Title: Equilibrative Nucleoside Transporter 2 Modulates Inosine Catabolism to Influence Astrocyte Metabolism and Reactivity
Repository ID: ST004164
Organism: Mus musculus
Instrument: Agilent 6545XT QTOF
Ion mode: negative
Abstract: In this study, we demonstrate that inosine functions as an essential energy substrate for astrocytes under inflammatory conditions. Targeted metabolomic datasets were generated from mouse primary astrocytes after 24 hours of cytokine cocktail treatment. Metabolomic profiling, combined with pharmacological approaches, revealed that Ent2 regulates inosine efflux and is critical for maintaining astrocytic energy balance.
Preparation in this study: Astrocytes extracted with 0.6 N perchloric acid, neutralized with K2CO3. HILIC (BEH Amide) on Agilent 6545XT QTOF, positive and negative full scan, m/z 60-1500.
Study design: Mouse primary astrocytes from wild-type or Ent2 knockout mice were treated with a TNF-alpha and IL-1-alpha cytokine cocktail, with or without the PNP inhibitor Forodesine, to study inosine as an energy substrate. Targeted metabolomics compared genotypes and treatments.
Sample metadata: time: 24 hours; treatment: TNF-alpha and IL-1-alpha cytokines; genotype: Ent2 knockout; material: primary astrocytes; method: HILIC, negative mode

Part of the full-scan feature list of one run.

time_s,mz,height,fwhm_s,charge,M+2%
8,98.9,2.4e4,4,-,-
8,85.0,4.2e2,4,-,-
8,100.9,6.0e3,5,-,-
8,83.0,1.3e3,4,-,-
15,73.0,4.1e2,13,-,-
45,73.0,4.4e2,16,-,-
49,695.3,7.0e2,3,-,-
49,239.1,6.2e2,3,-,-
49,165.0,7.6e2,2,-,-
49,250.1,6.1e2,2,-,-
50,220.9,6.2e3,1,-,-
50,222.9,3.8e3,2,-,-
50,293.2,2.9e3,3,1,-
50,374.2,1.2e3,2,-,-
50,91.0,5.4e2,2,-,-
50,389.3,9.0e3,2,1,-
50,59.0,6.9e3,3,-,-
51,265.1,4.5e3,3,1,-
51,473.2,4.7e2,2,-,-
53,217.9,3.7e3,5,-,-
53,219.9,4.4e2,4,-,-
54,215.9,5.4e3,5,-,-
54,198.9,2.4e3,4,-,-
54,451.9,1.6e3,3,-,-
54,200.9,1.5e3,4,-,-
54,449.9,1.2e3,4,-,-
54,453.9,9.0e2,3,-,-
54,283.3,1.0e3,2,-,-
55,255.2,4.6e3,2,1,-
55,322.8,1.1e3,4,-,-
55,320.8,1.0e3,16,-,-
56,336.8,6.9e2,15,-,-
56,338.8,6.7e2,13,-,-
58,201.0,7.7e2,6,-,-
58,217.0,8.0e2,6,-,-
58,173.0,5.5e2,6,-,-
60,119.0,5.9e2,17,-,-
63,201.0,4.3e2,6,-,-
67,69.0,7.6e3,10,-,-
72,215.9,2.8e3,5,-,-
72,198.9,1.8e3,4,-,-
72,200.9,7.4e2,5,-,-
73,217.9,1.9e3,5,-,-
73,451.9,4.7e2,2,-,-
73,456.8,4.3e2,2,-,-
73,220.9,2.2e4,5,-,-
73,236.9,3.5e3,5,-,-
73,201.0,5.9e2,6,-,-
74,83.0,2.2e5,5,-,-
74,222.9,1.2e4,5,-,-
74,69.0,3.9e3,5,-,-
74,224.9,1.6e3,5,-,-
74,98.9,3.4e6,6,-,-
74,100.9,1.0e6,6,1,-
74,85.0,5.6e4,5,-,-
75,67.0,1.0e4,6,-,-
75,238.9,2.3e3,5,-,-
75,114.0,6.6e3,4,-,-
75,183.9,7.6e2,2,-,-
75,354.0,4.9e2,3,-,-
76,62.0,5.9e3,3,-,-
76,77.0,3.1e3,5,-,-
76,255.2,2.5e3,4,1,-
76,249.0,2.3e3,44,-,-
76,100.0,2.2e3,5,-,-
76,141.0,1.6e3,5,-,-
76,59.0,1.5e3,4,-,-
76,283.3,6.7e2,5,-,-
76,113.0,5.4e2,7,-,-
76,239.0,5.3e2,2,-,-
76,229.0,3.9e3,2,-,-
76,344.0,2.6e3,2,-,-
76,227.1,5.2e2,4,-,-
77,199.2,3.9e3,2,-,-
77,146.0,8.5e2,5,-,-
77,171.1,7.5e2,3,-,-
77,75.0,2.2e4,2,-,-
77,500.3,2.7e3,1,-,-
77,77.0,8.1e2,2,-,-
78,318.9,1.8e3,3,-,-
78,134.0,1.2e3,2,-,-
78,316.9,3.1e3,2,-,-
83,242.2,7.7e2,2,-,-
87,229.0,5.8e2,7,-,-
88,80.9,1.2e3,7,-,-
89,78.9,1.1e3,7,-,-
89,344.0,7.5e2,8,-,-
90,124.0,2.5e3,8,-,-
91,80.0,7.1e2,7,-,-
91,239.0,1.4e4,7,1,7
91,130.0,1.6e3,9,-,-
102,77.0,5.2e2,24,-,-
103,134.0,2.6e3,10,-,-
104,141.0,1.3e3,16,-,-
109,119.0,7.5e2,40,-,-
109,121.0,1.1e3,28,-,-
110,135.0,2.4e3,4,-,-
110,92.0,4.8e2,6,-,-
111,129.0,4.4e2,11,-,-
112,95.0,4.0e2,2,-,-
